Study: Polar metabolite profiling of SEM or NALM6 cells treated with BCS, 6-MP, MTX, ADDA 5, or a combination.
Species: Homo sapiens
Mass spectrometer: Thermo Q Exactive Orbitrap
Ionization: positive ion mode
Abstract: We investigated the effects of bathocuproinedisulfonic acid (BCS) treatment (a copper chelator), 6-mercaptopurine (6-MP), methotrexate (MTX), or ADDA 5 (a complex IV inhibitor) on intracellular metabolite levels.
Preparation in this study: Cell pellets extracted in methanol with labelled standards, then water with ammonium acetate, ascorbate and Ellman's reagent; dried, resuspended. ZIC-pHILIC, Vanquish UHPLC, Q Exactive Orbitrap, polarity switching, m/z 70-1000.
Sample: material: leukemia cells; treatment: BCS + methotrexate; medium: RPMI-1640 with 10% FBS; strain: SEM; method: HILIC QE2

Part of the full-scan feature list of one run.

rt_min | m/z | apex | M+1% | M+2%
8.44 | 177.051 | 3.3e5 | - | -
8.44 | 290.098 | 3.1e5 | - | -
8.44 | 298.093 | 2.7e5 | - | -
8.44 | 390.114 | 2.1e5 | - | -
8.44 | 370.124 | 1.9e5 | - | -
8.44 | 226.082 | 1.7e5 | - | -
8.46 | 305.097 | 1.3e6 | - | -
8.46 | 122.096 | 1.2e6 | - | -
8.46 | 190.071 | 9.9e5 | - | -
8.46 | 241.082 | 8.8e5 | - | -
8.46 | 259.092 | 8.1e5 | - | -
8.46 | 463.119 | 6.8e5 | - | -
8.46 | 373.124 | 5.4e5 | - | -
8.46 | 513.146 | 3.2e5 | - | -
8.46 | 267.061 | 2.2e5 | - | -
8.46 | 260.124 | 2.1e5 | - | -
8.46 | 192.070 | 1.7e5 | - | -
8.48 | 410.082 | 1.4e6 | - | -
8.48 | 192.087 | 1.2e6 | - | -
8.48 | 216.087 | 1.2e6 | - | -
8.48 | 381.053 | 1.1e6 | - | -
8.48 | 276.195 | 1.0e6 | - | -
8.48 | 226.180 | 9.1e5 | - | -
8.48 | 100.112 | 5.7e5 | - | -
8.48 | 374.118 | 4.0e5 | - | -
8.48 | 380.118 | 3.7e5 | - | -
8.48 | 321.129 | 2.8e5 | - | -
8.48 | 398.118 | 2.4e5 | - | -
8.48 | 364.098 | 2.3e5 | - | -
8.48 | 214.082 | 2.2e5 | - | -
8.48 | 198.088 | 2.0e5 | - | -
8.51 | 153.066 | 7.2e5 | - | -
8.51 | 285.071 | 6.0e5 | - | -
8.51 | 356.108 | 6.0e5 | - | -
8.51 | 349.087 | 3.8e5 | - | -
8.51 | 244.191 | 3.6e5 | - | -
8.51 | 381.038 | 3.5e5 | - | -
8.51 | 275.135 | 3.2e5 | - | -
8.51 | 195.061 | 2.9e5 | - | -
8.51 | 270.061 | 2.9e5 | - | -
8.51 | 160.024 | 2.7e5 | - | -
8.53 | 345.104 | 1.0e6 | - | -
8.53 | 140.034 | 9.2e5 | - | -
8.53 | 563.110 | 6.7e5 | - | -
8.53 | 332.061 | 6.2e5 | - | -
8.53 | 243.061 | 5.9e5 | - | -
8.53 | 319.113 | 5.7e5 | - | -
8.53 | 201.051 | 5.2e5 | - | -
8.53 | 387.103 | 5.2e5 | - | -
8.53 | 126.055 | 5.0e5 | - | -
8.53 | 357.081 | 4.4e5 | - | -
8.53 | 147.040 | 3.8e5 | - | -
8.53 | 272.076 | 3.5e5 | - | -
8.53 | 138.055 | 3.5e5 | - | -
8.53 | 138.019 | 2.9e5 | - | -
8.53 | 253.082 | 2.7e5 | - | -
8.53 | 445.108 | 2.6e5 | - | -
8.53 | 407.129 | 2.6e5 | - | -
8.53 | 245.113 | 2.5e5 | - | -
8.53 | 416.083 | 2.3e5 | - | -
8.53 | 391.134 | 1.7e5 | - | -
8.56 | 171.113 | 1.2e6 | - | -
8.56 | 246.061 | 9.3e5 | - | -
8.56 | 239.066 | 9.0e5 | - | -
8.56 | 349.076 | 7.7e5 | - | -
8.56 | 433.091 | 7.1e5 | - | -
8.56 | 288.071 | 6.5e5 | - | -
8.56 | 183.077 | 6.4e5 | - | -
8.56 | 433.108 | 5.5e5 | - | -
8.56 | 361.124 | 4.4e5 | - | -
8.56 | 346.124 | 4.3e5 | - | -
8.56 | 291.082 | 4.3e5 | - | -
8.56 | 156.066 | 3.7e5 | - | -
8.56 | 401.214 | 3.3e5 | - | -
8.56 | 299.087 | 3.3e5 | - | -
8.56 | 397.073 | 3.2e5 | - | -
8.56 | 329.097 | 3.2e5 | - | -
8.56 | 411.086 | 2.6e5 | - | -
8.56 | 460.120 | 2.5e5 | - | -
8.56 | 270.108 | 2.5e5 | - | -
8.56 | 330.129 | 2.5e5 | - | -
8.56 | 350.108 | 2.4e5 | - | -
8.56 | 327.082 | 2.3e5 | - | -
8.56 | 388.134 | 2.2e5 | - | -
8.56 | 285.119 | 2.2e5 | - | -
8.58 | 264.071 | 1.8e6 | - | -
8.58 | 228.062 | 1.4e6 | - | -
8.58 | 130.050 | 1.3e6 | - | -
8.58 | 142.050 | 1.2e6 | - | -
8.58 | 150.076 | 1.2e6 | - | -
8.58 | 202.071 | 1.1e6 | - | -
8.58 | 260.076 | 9.8e5 | - | -
8.58 | 333.093 | 8.4e5 | - | -
8.58 | 302.098 | 7.3e5 | - | -
8.58 | 314.098 | 6.6e5 | - | -
8.58 | 239.139 | 5.9e5 | - | -
8.58 | 294.100 | 5.4e5 | - | -
8.58 | 372.140 | 4.6e5 | - | -
8.58 | 488.151 | 4.2e5 | - | -
8.58 | 334.076 | 4.1e5 | - | -
8.58 | 291.068 | 4.0e5 | - | -
8.58 | 375.091 | 3.5e5 | - | -
8.58 | 389.119 | 3.4e5 | - | -
8.58 | 240.050 | 3.2e5 | - | -
8.58 | 182.045 | 2.8e5 | - | -
8.58 | 407.021 | 2.8e5 | - | -
8.58 | 303.118 | 2.5e5 | - | -
8.58 | 246.108 | 2.3e5 | - | -
8.58 | 366.102 | 2.2e5 | - | -
8.58 | 357.092 | 2.1e5 | - | -
8.61 | 248.076 | 1.7e6 | - | -
8.61 | 220.082 | 1.5e6 | - | -
8.61 | 208.082 | 1.4e6 | - | -
8.61 | 104.071 | 1.2e6 | - | -
8.61 | 415.080 | 1.1e6 | - | -
8.61 | 214.032 | 1.1e6 | - | -
8.61 | 164.055 | 1.0e6 | - | -
8.61 | 265.103 | 9.9e5 | - | -
8.61 | 273.071 | 9.1e5 | - | -
8.61 | 255.060 | 7.1e5 | - | -
8.61 | 213.087 | 7.0e5 | - | -
8.61 | 308.097 | 4.5e5 | - | -
8.61 | 346.057 | 4.4e5 | - | -
8.61 | 286.055 | 4.2e5 | - | -
8.61 | 343.113 | 4.1e5 | - | -
8.61 | 205.082 | 4.1e5 | - | -
8.61 | 416.129 | 3.6e5 | - | -
8.61 | 339.102 | 3.6e5 | - | -
8.61 | 352.087 | 3.5e5 | - | -
8.61 | 401.069 | 3.1e5 | - | -
8.61 | 362.108 | 3.0e5 | - | -
8.61 | 196.073 | 3.0e5 | - | -
8.61 | 365.118 | 2.9e5 | - | -
8.61 | 279.159 | 2.8e5 | - | -
8.61 | 418.145 | 2.5e5 | - | -
8.61 | 272.040 | 2.5e5 | - | -
8.61 | 360.140 | 2.3e5 | - | -
8.61 | 231.061 | 2.0e5 | - | -
8.63 | 166.071 | 1.7e6 | - | -
8.63 | 318.081 | 9.2e5 | - | -
8.63 | 316.064 | 8.6e5 | - | -
8.63 | 292.113 | 7.1e5 | - | -
8.63 | 143.056 | 6.4e5 | - | -
8.63 | 344.108 | 5.8e5 | - | -
8.63 | 158.045 | 5.1e5 | - | -
8.63 | 344.058 | 4.8e5 | - | -
8.63 | 297.069 | 4.1e5 | - | -
8.63 | 314.085 | 3.7e5 | - | -
8.63 | 211.071 | 3.5e5 | - | -
8.63 | 354.103 | 3.1e5 | - | -
8.63 | 462.135 | 2.6e5 | - | -
8.63 | 402.113 | 2.5e5 | - | -
8.63 | 317.048 | 2.5e5 | - | -
8.63 | 139.039 | 2.2e5 | - | -
8.65 | 206.102 | 1.6e6 | - | -
8.65 | 347.058 | 5.2e5 | - | -
8.65 | 317.097 | 4.9e5 | - | -
8.65 | 357.140 | 3.4e5 | - | -
8.65 | 300.070 | 3.4e5 | - | -
8.65 | 324.092 | 3.2e5 | - | -
8.65 | 438.060 | 2.5e5 | - | -
8.68 | 266.087 | 1.5e6 | - | -
8.68 | 206.066 | 1.3e6 | - | -
8.68 | 146.045 | 1.2e6 | - | -
8.68 | 221.113 | 7.6e5 | - | -
8.68 | 175.072 | 7.0e5 | - | -
8.68 | 340.077 | 6.5e5 | - | -
8.68 | 225.072 | 6.5e5 | - | -
8.68 | 456.071 | 6.2e5 | - | -
8.68 | 184.024 | 6.0e5 | - | -
8.68 | 392.118 | 5.7e5 | - | -
8.68 | 336.140 | 4.7e5 | - | -
8.68 | 320.097 | 4.5e5 | - | -
8.68 | 404.129 | 4.5e5 | - | -
8.68 | 186.040 | 4.2e5 | - | -
8.68 | 345.092 | 4.2e5 | - | -
8.68 | 260.087 | 4.1e5 | - | -
8.68 | 234.061 | 4.1e5 | - | -
8.68 | 351.103 | 3.8e5 | - | -
8.68 | 118.050 | 3.7e5 | - | -
8.68 | 384.103 | 3.7e5 | - | -
8.68 | 277.074 | 3.7e5 | - | -
8.68 | 378.103 | 3.6e5 | - | -
8.68 | 328.114 | 3.1e5 | - | -
8.68 | 124.039 | 2.9e5 | - | -
8.68 | 72.044 | 2.7e5 | - | -
8.68 | 451.119 | 2.6e5 | - | -
8.68 | 167.034 | 2.6e5 | - | -
8.68 | 237.108 | 2.6e5 | - | -
8.68 | 423.124 | 2.6e5 | - | -
8.68 | 316.102 | 2.3e5 | - | -
8.68 | 285.094 | 2.2e5 | - | -
8.68 | 330.081 | 2.2e5 | - | -
8.68 | 301.053 | 2.2e5 | - | -
8.70 | 332.095 | 1.2e6 | - | -
8.70 | 203.056 | 1.1e6 | - | -
8.70 | 209.077 | 1.1e6 | - | -
8.70 | 349.124 | 9.8e5 | - | -
8.70 | 258.061 | 9.7e5 | - | -
8.70 | 129.018 | 9.4e5 | - | -
